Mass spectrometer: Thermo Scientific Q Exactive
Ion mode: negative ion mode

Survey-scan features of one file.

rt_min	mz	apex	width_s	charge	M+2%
6.68	205.039	4.4e4	29	-	-
6.70	221.154	1.8e5	34	-	-
6.70	182.057	9.1e4	49	-	-
6.73	236.105	2.1e5	37	1	-
6.73	136.040	6.8e4	53	-	-
6.75	92.034	3.6e5	53	-	-
6.75	330.156	1.2e5	36	-	-
6.75	204.137	4.8e4	20	-	-
6.75	242.078	4.6e4	62	-	-
6.75	731.332	4.4e4	14	-	-
6.75	871.342	4.3e4	13	-	-
6.78	294.179	4.4e5	40	1	-
6.78	213.051	1.5e5	39	-	-
6.78	211.036	1.1e5	39	-	-
6.80	218.933	1.1e5	27	-	-
6.85	221.041	1.3e5	49	-	-
6.85	183.041	5.5e4	40	-	-
6.87	219.140	1.0e5	35	-	-
6.87	123.946	6.2e4	52	-	-
6.89	220.031	2.5e5	55	-	-
6.89	106.041	5.3e4	23	-	-
6.92	89.043	1.3e5	53	-	-
6.94	328.168	6.4e4	45	-	-
6.97	228.026	4.5e4	36	-	-
6.99	123.858	5.8e4	33	-	-
7.02	179.035	1.1e5	12	-	-
7.04	165.055	9.3e4	10	-	-
7.04	323.011	8.7e4	55	-	-
7.04	189.036	5.7e4	52	-	-
7.06	274.048	9.1e4	6	-	-
7.06	108.057	4.4e4	14	-	-
7.09	137.083	1.6e5	16	-	-
7.09	215.070	5.5e4	17	-	-
7.09	225.099	5.3e4	12	-	-
7.09	393.067	5.1e4	15	-	-
7.09	214.833	4.4e4	68	-	-
7.11	885.549	3.8e5	6	1	-
7.11	149.024	2.1e5	58	-	-
7.11	391.070	1.7e5	13	-	-
7.11	241.030	1.2e5	10	-	-
7.11	327.181	1.0e5	7	-	-
7.11	212.835	6.5e4	37	-	-
7.11	124.905	4.7e4	81	-	-
7.14	252.054	3.4e5	7	-	-
7.14	206.082	3.2e5	7	-	-
7.14	172.088	1.6e5	7	-	-
7.14	216.078	1.1e5	7	-	-
7.14	254.051	9.4e4	7	-	-
7.14	311.104	8.9e4	6	-	-
7.14	171.102	7.4e4	9	-	-
7.14	243.046	6.9e4	13	-	-
7.14	188.023	6.0e4	42	-	-
7.16	345.087	4.5e5	7	-	-
7.16	192.067	1.2e5	6	-	-
7.16	188.035	1.1e5	10	-	-
7.16	377.258	1.1e5	6	-	-
7.16	271.041	5.7e4	7	-	-
7.18	224.165	1.4e5	11	-	-
7.18	147.066	1.1e5	14	-	-
7.18	235.005	4.9e4	82	-	-
7.21	622.997	1.7e5	34	-	-
7.21	178.051	7.3e4	9	-	-
7.21	180.946	6.7e4	45	-	-
7.23	134.866	4.3e5	89	-	-
7.23	594.499	8.9e4	33	-	-
7.23	945.342	7.6e4	33	-	-
7.23	781.008	6.7e4	37	-	-
7.26	623.996	2.0e5	34	-	-
7.26	597.494	1.8e5	34	-	-
7.26	621.999	1.6e5	40	-	-
7.26	570.992	1.2e5	19	-	-
7.26	433.492	1.2e5	30	-	-
7.26	599.491	1.0e5	17	1	-
7.26	872.009	9.9e4	30	-	-
7.26	678.330	9.9e4	13	-	-
7.26	946.008	9.8e4	30	-	-
7.26	621.000	9.7e4	33	-	-
7.26	625.993	9.1e4	39	-	-
7.26	571.991	9.1e4	36	-	-
7.26	765.338	8.9e4	17	-	-
7.26	588.660	8.1e4	29	-	-
7.26	606.993	7.9e4	30	-	-
7.26	586.663	7.6e4	27	-	-
7.26	409.092	7.4e4	6	-	-
7.26	942.014	7.0e4	29	-	-
7.26	254.970	6.6e4	31	-	-
7.26	925.012	6.5e4	33	-	-
7.26	589.326	6.1e4	33	-	-
7.26	979.347	6.0e4	16	-	-
7.26	942.678	5.0e4	7	3	-
7.26	756.503	5.0e4	16	-	-
7.26	978.015	4.8e4	6	-	-
7.28	172.098	4.7e5	9	-	-
7.28	234.048	4.3e5	27	-	-
7.28	838.005	4.1e5	34	-	-
7.28	500.987	2.9e5	30	-	-
7.28	513.995	2.1e5	30	-	-
7.28	837.007	2.0e5	37	-	-
7.28	944.010	1.5e5	30	-	-
7.28	569.994	1.4e5	31	-	-
7.28	458.995	1.4e5	33	-	-
7.28	598.492	1.4e5	40	-	-
7.28	142.919	1.2e5	10	-	-
7.28	408.655	1.1e5	27	-	-
7.28	835.009	9.9e4	39	2	-
7.28	541.495	9.6e4	33	-	-
7.28	640.332	9.3e4	29	-	-
7.28	87.946	8.9e4	10	-	-
7.28	568.995	8.8e4	19	-	-
7.28	944.676	7.1e4	32	-	-
7.28	786.000	6.6e4	29	-	-
7.28	217.062	5.9e4	7	-	-
7.28	944.510	5.5e4	10	-	-
7.28	691.339	4.8e4	30	-	-
7.30	517.989	4.8e5	31	-	-
7.30	497.659	4.4e5	30	-	-
7.30	694.667	4.3e5	31	1	66
7.30	465.985	2.5e5	31	-	-
7.30	326.487	2.2e5	31	-	-
7.30	838.671	2.1e5	30	-	-
7.30	624.994	1.4e5	50	-	-
7.30	196.063	9.4e4	29	-	-
7.30	786.999	9.1e4	31	-	-
7.30	678.996	8.5e4	13	-	-
7.30	447.984	8.5e4	26	-	-
7.30	194.976	8.2e4	33	-	-
7.30	841.001	8.2e4	29	-	-
7.30	661.328	8.1e4	29	-	-
7.30	693.667	5.9e4	24	-	-
7.30	379.490	5.0e4	16	-	-
7.30	464.486	5.0e4	10	-	-
7.30	229.956	4.3e4	30	-	-
7.33	693.336	2.9e5	31	-	-
7.33	697.329	2.1e5	30	-	-
7.33	692.004	1.2e5	30	-	-
7.33	697.995	1.2e5	27	-	-
7.33	140.923	1.2e5	10	-	-
7.33	766.669	8.6e4	27	-	-
7.33	486.495	7.9e4	31	-	-
7.33	201.967	7.4e4	33	-	-
7.33	841.999	7.2e4	20	-	-
7.33	330.980	7.0e4	37	-	-
7.33	468.980	6.5e4	33	-	-
7.33	546.488	5.8e4	23	-	-
7.33	626.991	5.7e4	45	-	-
7.33	927.673	5.4e4	30	-	-
7.35	490.489	4.5e5	33	-	-
7.35	785.002	2.2e5	27	-	-
7.35	783.005	1.8e5	30	1	-
7.35	141.029	1.3e5	29	-	-
7.35	143.027	1.3e5	29	-	-
7.35	70.965	1.3e5	29	-	-
7.35	544.490	1.1e5	33	-	-
7.35	802.004	1.1e5	30	-	-
7.35	782.339	1.1e5	31	-	-
7.35	87.999	9.6e4	31	-	-
7.35	695.000	8.6e4	19	-	-
7.35	549.996	8.4e4	31	-	-
7.35	929.006	6.7e4	23	-	-
7.35	495.662	6.4e4	29	-	-
7.35	392.984	6.2e4	23	-	-
7.35	980.011	5.9e4	40	-	-
7.35	499.988	5.7e4	34	-	-
7.35	644.325	5.1e4	10	-	-
7.35	273.484	5.1e4	27	-	-
7.35	249.978	5.0e4	26	-	-
7.35	981.343	4.5e4	13	-	-
7.35	448.649	4.3e4	9	-	-
7.38	332.478	4.0e5	37	-	-
7.38	466.983	2.6e5	36	-	-
7.38	445.987	2.4e5	30	-	-
7.38	837.340	2.4e5	31	-	-
7.38	840.002	2.0e5	36	-	-
7.38	300.984	2.0e5	31	-	-
7.38	677.664	1.3e5	29	-	-
7.38	72.962	9.7e4	33	-	-
7.38	676.333	9.2e4	29	-	-
7.38	874.006	9.1e4	31	-	-
7.38	545.489	9.1e4	30	-	-
7.38	696.331	7.4e4	36	-	-
7.38	800.007	6.6e4	29	-	-
7.38	624.662	4.9e4	21	-	-
7.38	511.999	4.3e4	31	-	-
7.40	190.054	1.1e5	6	-	-
7.40	278.476	9.3e4	34	-	-
7.40	430.316	8.7e4	21	-	-
7.40	391.653	8.5e4	27	-	-
7.40	196.064	8.1e4	30	-	-
7.40	675.002	7.4e4	30	-	-
7.40	497.991	6.2e4	14	-	-
7.40	603.665	6.0e4	19	-	-
7.40	661.994	5.9e4	7	-	-
7.40	589.991	5.6e4	26	-	-
7.40	733.995	4.4e4	13	-	-
7.42	140.922	1.4e5	34	-	-
7.42	178.949	1.4e5	37	-	-
7.42	142.918	1.4e5	34	-	-
7.42	72.923	9.9e4	34	-	-
7.42	195.888	9.7e4	34	-	-
7.42	141.973	7.7e4	33	-	-
7.42	182.002	6.8e4	42	-	-
7.45	276.479	2.6e5	30	-	-
7.45	385.482	2.3e5	33	-	-
7.45	517.323	2.2e5	30	-	-
7.45	596.496	1.7e5	40	-	-
7.45	274.482	1.5e5	31	-	-
7.45	595.497	1.3e5	40	-	-
7.45	660.663	8.7e4	24	-	-
7.45	781.673	7.5e4	29	-	-
7.45	328.983	7.2e4	34	-	-
7.45	478.659	5.8e4	14	-	-
7.45	876.003	5.1e4	16	-	-
7.45	483.985	4.9e4	16	-	-
7.45	890.009	4.5e4	24	-	-
7.45	799.341	4.4e4	20	-	-
7.47	515.992	4.9e5	33	-	-
7.47	408.987	4.7e5	31	-	-
7.47	435.489	4.2e5	30	-	-
7.47	436.488	4.2e5	31	-	-
7.47	488.492	4.2e5	31	-	-
7.47	695.998	4.0e5	31	-	-
7.47	427.654	2.9e5	30	-	-
7.47	426.988	2.7e5	31	-	-
7.47	438.484	2.4e5	31	-	-
7.47	552.659	2.3e5	27	-	-
7.47	428.985	2.2e5	29	-	-
7.47	443.990	1.8e5	29	-	-
7.47	514.993	1.7e5	31	-	-
7.47	783.671	1.6e5	27	-	-
7.47	518.654	1.4e5	32	3	-
7.47	873.339	1.2e5	10	-	-
7.47	386.480	1.2e5	30	-	-
7.47	329.981	1.1e5	31	-	-
7.47	945.009	1.1e5	30	-	-
7.47	657.999	9.7e4	30	-	-
7.47	786.333	9.2e4	24	-	-
7.47	87.999	8.8e4	24	-	-
7.47	639.666	8.5e4	20	-	-
7.47	164.035	8.5e4	10	-	-
7.47	834.676	8.3e4	30	-	-
7.47	483.319	7.9e4	26	-	-
7.47	839.502	6.9e4	29	-	-
7.47	980.676	6.4e4	21	-	-
7.47	540.497	6.2e4	27	-	-
7.47	392.318	6.2e4	27	-	-
7.47	943.512	5.4e4	19	-	-
7.47	841.333	5.3e4	36	-	-
7.47	463.487	5.3e4	13	-	-
7.47	233.950	5.0e4	33	-	-
7.47	620.003	4.8e4	9	-	-
7.49	489.491	4.8e5	31	-	-
7.49	384.483	4.6e5	30	-	-
7.49	410.985	4.0e5	31	-	-
7.49	695.333	3.8e5	31	-	-
7.49	302.981	3.6e5	30	-	-
7.49	437.486	3.5e5	31	-	-
7.49	352.989	2.8e5	31	-	-
7.49	487.494	2.0e5	31	-	-
7.49	839.004	2.0e5	33	-	-
7.49	492.486	1.9e5	31	-	-
7.49	277.478	1.7e5	30	-	-
7.49	481.322	1.7e5	26	-	-
7.49	543.492	1.6e5	31	-	-
7.49	730.002	1.5e5	27	-	-
7.49	413.980	1.4e5	30	-	-
7.49	409.320	1.4e5	27	-	-
7.49	802.670	1.4e5	26	-	-
7.49	333.477	1.3e5	34	-	-
7.49	462.323	1.3e5	27	-	-
7.49	659.331	1.3e5	29	-	-
7.49	606.328	1.1e5	32	-	-
7.49	425.657	1.1e5	30	-	-
7.49	411.317	1.0e5	24	-	-
7.49	659.997	1.0e5	29	-	-
7.49	587.329	8.9e4	30	-	-
7.49	768.001	8.9e4	16	-	-
7.49	731.333	8.6e4	33	-	-
7.49	623.329	6.9e4	17	-	-
7.49	257.925	6.7e4	37	-	-
7.49	925.677	6.6e4	39	-	-
7.49	728.005	6.6e4	26	-	-
7.49	622.665	6.5e4	11	-	-
7.49	928.338	6.5e4	31	-	-
7.49	943.344	6.4e4	21	-	-
7.49	875.337	6.1e4	30	-	-
7.49	348.997	5.6e4	36	-	-
7.49	732.665	5.4e4	27	-	-
7.49	604.331	5.2e4	29	-	-
7.49	572.989	5.0e4	30	-	-
7.49	749.001	4.4e4	19	-	-
7.52	694.001	3.8e5	31	-	-
7.52	496.993	3.2e5	27	-	-
7.52	836.008	3.1e5	36	-	-
7.52	275.481	2.7e5	31	-	-
7.52	516.658	2.5e5	30	3	-
7.52	444.656	2.4e5	30	-	-
7.52	359.978	2.2e5	31	-	-
7.52	550.662	2.0e5	26	-	-
7.52	551.327	1.9e5	30	-	-
7.52	480.657	1.9e5	26	-	-
7.52	836.674	1.9e5	34	1	-
7.52	304.978	1.6e5	31	-	-
7.52	542.494	1.5e5	29	-	-
7.52	429.651	1.5e5	30	-	-
7.52	553.990	1.5e5	27	-	-
7.52	784.337	1.5e5	30	-	-
7.52	801.338	1.3e5	29	-	-
7.52	640.998	1.3e5	27	-	-
7.52	767.335	1.2e5	26	-	-
7.52	676.999	1.1e5	33	1	-
7.52	872.674	1.1e5	31	-	-
7.52	482.654	1.1e5	30	-	-
7.52	360.977	1.1e5	33	-	-
7.52	605.662	9.7e4	29	-	-
7.52	840.667	9.6e4	27	-	-
7.52	196.973	9.3e4	37	-	-
7.52	926.342	9.0e4	29	-	-
7.52	803.336	8.9e4	27	-	-
7.52	871.343	8.8e4	27	-	-
7.52	555.322	8.5e4	24	-	-
7.52	728.670	7.1e4	29	-	-
7.52	892.005	6.9e4	13	-	-
7.52	231.953	6.6e4	39	-	-
7.52	656.668	6.2e4	10	-	-
7.52	442.659	5.9e4	20	-	-
7.52	467.981	5.4e4	26	-	-
7.52	424.991	5.2e4	17	-	-
7.52	198.970	5.1e4	31	-	-
7.54	428.319	2.5e5	31	-	-
7.54	447.318	1.2e5	26	-	-
7.54	443.324	1.0e5	32	-	-
7.54	836.507	9.1e4	27	-	-
7.54	356.483	7.7e4	33	-	-
7.54	194.065	7.4e4	31	-	-
7.54	694.334	6.9e4	33	-	-
7.54	89.997	6.8e4	29	-	-
7.54	355.484	6.1e4	37	-	-
7.54	819.670	5.3e4	27	-	-
7.54	198.062	4.7e4	37	-	-
7.54	625.327	4.7e4	10	-	-
7.54	679.662	4.7e4	14	-	-
7.57	110.917	3.6e5	34	-	-
7.57	434.491	2.5e5	31	-	-
7.57	446.653	2.0e5	30	-	-
7.57	496.327	1.7e5	29	-	-
7.57	463.654	1.5e5	26	-	-
7.57	766.004	1.2e5	20	-	-
7.57	514.660	1.2e5	29	-	-
7.57	459.994	1.1e5	31	-	-
7.57	410.652	1.1e5	29	-	-
7.57	587.994	1.1e5	27	-	-
7.57	479.325	1.0e5	9	-	-
7.57	837.506	1.0e5	24	-	-
7.57	698.661	8.2e4	30	-	-
7.57	944.510	7.6e4	11	1	-
7.57	357.481	7.3e4	34	-	-
7.57	699.326	7.1e4	10	-	-
7.57	838.337	6.9e4	24	-	-
7.57	768.666	6.1e4	24	-	-
7.57	390.987	5.6e4	29	-	-
7.57	465.652	5.3e4	9	-	-
7.59	491.488	3.6e5	31	-	-
7.59	252.973	3.5e5	34	-	-
7.59	146.967	3.4e5	36	-	-
7.59	445.321	3.0e5	30	-	-
7.59	553.324	2.4e5	30	-	-
7.59	551.993	2.3e5	30	-	-
7.59	692.670	2.2e5	31	-	-
7.59	380.489	2.2e5	30	-	-
7.59	515.326	2.1e5	30	-	-
7.59	426.323	1.8e5	29	-	-
7.59	501.653	1.8e5	31	-	-
7.59	839.336	1.7e5	29	-	-
7.59	406.990	1.6e5	29	-	-
7.59	519.986	1.6e5	31	-	-
7.59	405.992	1.5e5	30	-	-
7.59	785.667	1.5e5	31	-	-
7.59	222.077	1.5e5	7	-	-
7.59	439.483	1.5e5	29	1	-
7.59	641.663	1.5e5	29	-	-
7.59	479.991	1.3e5	27	-	-
7.59	731.999	1.2e5	17	-	-
7.59	658.665	1.2e5	31	-	-
7.59	730.668	1.2e5	6	-	-
7.59	835.342	1.1e5	33	-	-
7.59	464.320	1.1e5	29	-	-
7.59	554.656	1.1e5	26	-	-
7.59	642.994	1.1e5	7	-	-
7.59	176.952	1.0e5	46	-	-
7.59	502.319	9.9e4	13	-	-
7.59	764.671	9.7e4	26	-	-
7.59	800.673	9.3e4	34	-	-
7.59	519.320	9.2e4	34	-	-
7.59	838.504	9.1e4	19	-	-
7.59	607.658	8.9e4	27	-	-
7.59	927.008	8.9e4	26	-	-
7.59	159.085	8.6e4	33	-	-
7.59	143.970	8.5e4	33	-	-
7.59	129.940	7.9e4	31	-	-
7.59	874.671	7.4e4	37	-	-
